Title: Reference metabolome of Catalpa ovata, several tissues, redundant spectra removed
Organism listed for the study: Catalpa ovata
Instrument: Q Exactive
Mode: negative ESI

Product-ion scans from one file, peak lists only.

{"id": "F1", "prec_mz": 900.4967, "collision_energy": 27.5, "peak_list": [[71.0125,59],[79.9562,15],[80.9640,48],[85.0281,12],[87.0075,13],[89.0232,41],[96.9588,15],[99.0076,15],[101.0233,39],[113.0231,19],[116.9274,31],[171.1019,25],[195.1373,22],[197.1180,18],[207.1017,35],[223.1339,52],[224.1364,19],[225.0057,17],[225.1122,49],[265.1471,13],[277.2172,69],[293.2133,12],[295.2273,100],[296.2309,61],[397.1351,60],[398.1382,15],[415.1447,18],[883.4676,24]]}

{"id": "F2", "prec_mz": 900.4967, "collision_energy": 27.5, "peak_list": [[62.9842,35],[70.8976,41],[71.0126,59],[99.9244,25],[122.9761,27],[131.9164,26],[141.0634,22],[197.1174,100],[225.1131,41],[253.9708,26],[277.2174,71],[278.2207,26],[298.2238,29],[374.4347,30],[566.8926,32],[665.7081,34]]}

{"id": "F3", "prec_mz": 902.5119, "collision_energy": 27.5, "peak_list": [[62.9840,100],[71.0125,67],[149.8519,39],[171.1017,86],[172.1064,43],[194.0854,47],[201.1120,40],[202.2335,39],[209.1176,44],[225.1131,70],[265.1777,35],[277.2155,62],[278.2232,58],[296.3365,38],[371.4408,39],[397.1317,58],[398.1368,61],[438.0994,41],[475.1549,36],[536.2996,49]]}

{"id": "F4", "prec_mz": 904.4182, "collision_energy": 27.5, "peak_list": [[71.0125,5],[71.0488,2],[75.0075,3],[89.0231,2],[101.0232,3],[113.0232,2],[175.0393,2],[437.3051,4],[455.3159,4],[473.3263,2],[499.3057,11],[503.3370,2],[504.3420,2],[517.3170,29],[518.3212,5],[709.3080,4],[841.4227,100],[842.4260,25]]}

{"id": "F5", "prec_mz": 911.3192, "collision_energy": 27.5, "peak_list": [[71.0125,5],[75.0074,2],[85.0282,11],[95.0127,3],[99.0076,4],[103.0025,2],[113.0233,27],[117.0334,4],[175.0240,17],[269.0455,100],[270.0489,7],[445.0775,43],[446.0806,5]]}

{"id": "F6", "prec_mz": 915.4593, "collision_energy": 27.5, "peak_list": [[69.0333,4],[71.0126,20],[85.0283,5],[87.0075,10],[89.0232,12],[97.0284,4],[101.0233,11],[109.0647,5],[113.0233,7],[125.0234,4],[135.0444,7],[161.0237,7],[163.1120,4],[179.0343,8],[179.1076,4],[197.1177,57],[207.1021,13],[209.1179,19],[225.1128,8],[241.1071,4],[289.1811,5],[293.2122,11],[307.1911,5],[309.2072,14],[397.1350,11],[415.1458,5],[672.3111,4],[915.4601,100]]}

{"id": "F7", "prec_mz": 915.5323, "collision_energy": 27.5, "peak_list": [[71.0125,39],[85.0283,14],[87.0078,11],[89.0231,24],[101.0234,26],[113.0236,9],[161.0237,10],[163.1125,10],[165.1276,10],[171.1020,25],[197.1180,26],[207.1021,11],[209.1178,100],[210.1216,11],[211.1333,10],[223.1330,19],[227.1289,24],[253.0924,19],[289.1809,11],[291.1962,19],[307.1906,29],[309.2071,64],[310.2107,18],[327.2175,45],[397.1362,38],[398.1375,11],[415.1455,15],[607.2635,10]]}

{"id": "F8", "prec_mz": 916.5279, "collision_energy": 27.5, "peak_list": [[71.0126,34],[121.0279,35],[135.0445,27],[160.0402,24],[165.0180,26],[179.0354,38],[200.0677,29],[225.1117,30],[277.2163,33],[293.2121,28],[296.9968,27],[397.1357,36],[471.3460,100],[473.9656,31],[638.9199,24]]}

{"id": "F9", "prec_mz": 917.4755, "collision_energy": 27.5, "peak_list": [[71.0125,17],[83.0489,6],[85.0282,4],[87.0075,4],[89.0232,14],[97.0282,5],[101.0232,12],[111.0804,4],[113.0233,7],[119.0340,4],[125.0234,6],[163.1120,6],[165.1276,5],[171.1018,6],[179.0553,4],[197.1176,18],[209.1177,100],[210.1211,6],[225.1129,3],[227.1284,13],[235.0817,4],[291.1965,23],[293.2122,7],[309.2070,65],[310.2106,6],[379.1235,4],[397.1349,36],[415.1459,15]]}

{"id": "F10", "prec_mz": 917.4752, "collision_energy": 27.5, "peak_list": [[71.0125,34],[73.0281,8],[85.0284,11],[87.0076,6],[89.0231,22],[97.0284,6],[101.0232,18],[109.0650,8],[113.0233,15],[125.0232,6],[161.0235,6],[163.1122,8],[171.1018,40],[179.0553,8],[195.1385,9],[201.1126,35],[207.1019,25],[209.1177,27],[223.1331,7],[225.1129,49],[291.1962,12],[293.2122,100],[294.2155,9],[397.1348,48],[415.1466,15],[623.2536,9],[899.4573,6],[917.4736,10]]}

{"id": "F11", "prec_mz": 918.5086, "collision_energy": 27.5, "peak_list": [[69.9712,53],[71.0126,100],[85.0283,20],[89.0231,31],[101.0232,24],[113.0232,19],[133.0285,16],[135.0437,21],[161.0233,23],[163.1113,22],[171.1023,79],[179.0346,23],[201.1124,47],[202.1166,16],[207.1021,38],[208.1053,29],[209.1170,46],[210.1198,16],[225.1127,59],[226.1163,28],[243.9758,16],[293.2110,93],[294.2158,67],[395.8260,16],[397.1335,40],[398.1400,32],[593.1962,16],[703.4382,21]]}

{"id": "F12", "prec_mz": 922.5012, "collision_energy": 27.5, "peak_list": [[69.9980,36],[71.0127,22],[87.0083,8],[89.0233,23],[99.9246,10],[101.0235,17],[116.9274,100],[195.1401,11],[223.1335,45],[224.0284,11],[224.1365,39],[255.2317,47],[256.2365,36],[257.2373,19],[398.1384,22],[399.1407,17],[601.0949,12],[712.2115,12]]}

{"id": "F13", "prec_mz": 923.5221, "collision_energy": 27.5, "peak_list": [[71.0125,17],[73.0282,7],[87.0076,5],[89.0232,14],[101.0234,8],[109.0645,6],[113.0230,9],[116.9274,44],[117.0186,5],[117.9278,7],[161.0450,6],[163.1125,7],[179.0556,6],[207.1015,7],[209.1178,100],[210.1200,8],[227.1277,17],[255.2331,67],[256.2364,8],[288.2739,5],[379.1248,13],[397.1349,52],[415.1473,5],[466.2944,5],[652.0352,7],[727.6794,6],[863.4891,8]]}

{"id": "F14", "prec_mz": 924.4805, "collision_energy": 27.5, "peak_list": [[71.0126,26],[83.0489,8],[86.9468,7],[87.0079,10],[89.0231,10],[97.0285,13],[99.0084,7],[101.0233,17],[116.9275,21],[118.9255,8],[207.1022,11],[209.1178,100],[210.1211,23],[226.1169,7],[234.9380,7],[255.2330,61],[256.2368,31],[257.2394,8],[379.1259,11],[383.7762,8],[397.1357,49],[398.1381,21],[415.1469,8],[864.4926,33]]}

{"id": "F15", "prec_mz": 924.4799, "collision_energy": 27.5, "peak_list": [[71.0125,41],[72.9828,27],[89.0231,29],[116.9277,23],[163.1131,24],[207.1025,100],[208.1054,48],[225.1135,36],[255.2316,76],[256.2371,45],[376.7570,29],[397.1344,64],[398.1374,35],[399.1403,43],[427.2856,26],[525.3495,28],[614.5016,32],[816.4448,29],[864.4854,81]]}

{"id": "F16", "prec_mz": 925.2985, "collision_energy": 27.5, "peak_list": [[71.0125,3],[85.0283,3],[113.0234,2],[133.0285,5],[151.0028,4],[199.0392,2],[285.0404,100],[286.0440,7],[461.0724,57],[462.0766,6],[463.0887,2]]}

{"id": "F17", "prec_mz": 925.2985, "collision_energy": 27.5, "peak_list": [[71.0125,3],[85.0283,3],[113.0234,2],[133.0285,5],[151.0028,4],[199.0392,2],[285.0404,100],[286.0440,7],[461.0724,57],[462.0766,6],[463.0887,2]]}

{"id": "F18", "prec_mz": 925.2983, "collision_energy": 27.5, "peak_list": [[71.0125,9],[73.0282,3],[75.0074,2],[85.0282,15],[95.0126,4],[99.0076,6],[101.0232,5],[113.0233,20],[117.0334,4],[175.0240,8],[269.0455,100],[270.0489,7],[445.0776,24],[446.0835,2],[479.2133,40],[480.2162,4]]}

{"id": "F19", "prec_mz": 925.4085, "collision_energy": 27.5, "peak_list": [[71.0126,5],[73.0281,4],[83.0490,12],[85.0282,3],[89.0230,2],[96.9587,4],[101.0233,4],[113.0234,4],[133.0287,7],[135.0442,9],[137.0232,3],[161.0237,14],[179.0343,9],[387.2538,9],[435.2909,3],[453.3004,3],[471.3107,3],[497.2915,19],[498.2941,4],[515.3019,30],[516.3054,4],[557.3135,4],[623.1909,2],[761.3757,3],[881.4174,100],[882.4209,24]]}

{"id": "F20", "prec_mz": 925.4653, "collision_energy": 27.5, "peak_list": [[69.0332,3],[71.0125,65],[73.0282,26],[83.0126,13],[85.0282,24],[89.0232,14],[95.0126,4],[96.9590,5],[99.0077,8],[101.0232,43],[113.0234,26],[119.0337,5],[133.0283,7],[135.0442,7],[137.0232,4],[143.0343,5],[149.0446,6],[161.0236,19],[161.0444,26],[179.0340,6],[203.0555,14],[221.0666,4],[335.2072,12],[371.2070,12],[413.2181,24],[414.2212,4],[467.2495,100],[468.2522,11]]}

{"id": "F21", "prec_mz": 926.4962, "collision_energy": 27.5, "peak_list": [[73.9623,10],[86.9137,10],[117.0333,12],[145.0287,74],[209.1178,14],[255.2336,10],[563.3924,11],[617.3853,100],[618.3880,30],[631.6010,10],[915.8040,12]]}

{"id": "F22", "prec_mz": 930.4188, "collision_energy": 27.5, "peak_list": [[71.0125,50],[74.0732,14],[85.0285,15],[89.0232,34],[96.9588,35],[101.0233,31],[113.0232,48],[116.9274,19],[119.0495,27],[121.0280,21],[123.0442,13],[133.0281,55],[135.0439,58],[137.0232,43],[145.0285,35],[149.0230,18],[149.0588,16],[151.0381,16],[161.0231,100],[177.0186,18],[179.0341,59],[186.8892,12],[209.1169,41],[269.0450,29],[278.0351,16],[410.6952,15],[704.6547,14]]}

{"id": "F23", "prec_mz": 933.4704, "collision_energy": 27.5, "peak_list": [[71.0125,27],[83.0489,5],[85.0282,14],[89.0232,13],[97.0283,11],[101.0232,15],[109.0648,25],[113.0233,11],[116.9276,23],[161.0235,7],[163.1120,16],[171.1018,27],[197.1176,7],[207.1020,58],[209.1179,34],[211.1335,19],[225.1129,32],[229.1440,11],[291.1956,5],[309.2070,9],[325.2021,24],[327.2177,100],[328.2205,8],[397.1353,34],[415.1459,21],[623.2568,7],[707.3464,5],[933.4693,44]]}

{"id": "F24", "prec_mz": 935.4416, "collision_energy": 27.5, "peak_list": [[71.0125,17],[85.0282,5],[89.0232,13],[97.0284,4],[101.0232,10],[109.0648,16],[113.0233,7],[163.1120,13],[181.1223,5],[195.1379,4],[207.1022,60],[209.1180,13],[223.1337,4],[225.1130,34],[245.1145,4],[293.2123,100],[294.2156,5],[295.2282,10],[397.1351,54],[415.1476,23],[587.2369,4],[605.2458,17],[623.2549,15],[881.4580,6],[882.4681,5],[899.4646,86],[900.4689,22],[935.4434,49]]}

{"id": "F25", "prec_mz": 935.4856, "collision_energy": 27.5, "peak_list": [[71.0125,14],[83.0488,4],[85.0282,9],[87.0074,3],[89.0232,10],[97.0285,3],[97.0648,3],[101.0233,9],[113.0235,5],[119.0339,3],[125.0235,3],[137.0960,2],[163.1124,4],[171.1018,24],[179.0558,4],[209.1177,62],[211.1333,9],[227.1284,7],[229.1441,7],[235.0819,3],[291.1965,4],[309.2068,8],[327.2176,100],[328.2208,7],[397.1349,32],[415.1461,14],[707.3508,4],[725.3582,4]]}

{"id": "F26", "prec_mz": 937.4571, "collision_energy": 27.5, "peak_list": [[70.0567,4],[71.0126,10],[89.0232,9],[101.0232,8],[113.0236,5],[125.0232,5],[161.0450,3],[179.0557,4],[195.1389,4],[209.1178,76],[210.1230,3],[223.1339,3],[227.1285,19],[235.0822,5],[275.2011,3],[293.2125,100],[294.2151,7],[305.0893,4],[379.1242,5],[397.1352,62],[398.1382,4],[415.1445,16],[589.2516,5],[607.2600,14],[673.3384,4],[691.3484,3],[883.4679,4],[937.4572,43]]}

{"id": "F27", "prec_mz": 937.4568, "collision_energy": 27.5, "peak_list": [[71.0126,7],[80.9157,4],[87.0076,3],[88.8966,3],[89.0234,9],[96.9588,3],[101.0231,5],[125.0237,3],[179.0558,5],[195.1397,4],[209.1178,63],[227.1287,22],[228.1317,3],[235.0825,5],[293.2122,100],[294.2151,6],[379.1278,5],[397.1345,41],[398.1385,3],[415.1444,17],[487.3412,5],[607.2606,5],[619.6124,3],[673.3426,5],[691.3558,8],[724.1371,3],[883.4625,4],[937.4562,35]]}

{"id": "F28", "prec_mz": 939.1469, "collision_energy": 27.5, "peak_list": [[71.0125,4],[85.0282,5],[107.0127,3],[113.0234,3],[133.0284,7],[135.0442,3],[149.0234,5],[151.0027,9],[175.0385,2],[255.0300,4],[257.0461,2],[283.0237,3],[285.0403,77],[286.0437,8],[301.0352,100],[302.0382,7],[461.0724,37],[462.0755,4],[477.0671,49],[478.0706,5]]}

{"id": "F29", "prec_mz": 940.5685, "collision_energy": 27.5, "peak_list": [[78.9578,9],[110.9842,5],[167.0105,4],[185.0213,4],[277.2172,100],[278.2208,8],[445.2360,56],[446.2391,5]]}

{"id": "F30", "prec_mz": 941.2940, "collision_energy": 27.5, "peak_list": [[71.0125,3],[85.0282,3],[113.0236,3],[133.0282,6],[149.0236,3],[151.0029,5],[175.0391,2],[199.0395,2],[285.0403,100],[286.0439,12],[301.0359,9],[302.0388,6],[303.0416,3],[461.0724,52],[462.0765,8],[463.0800,2],[477.0664,4],[478.0713,4],[479.0717,3]]}
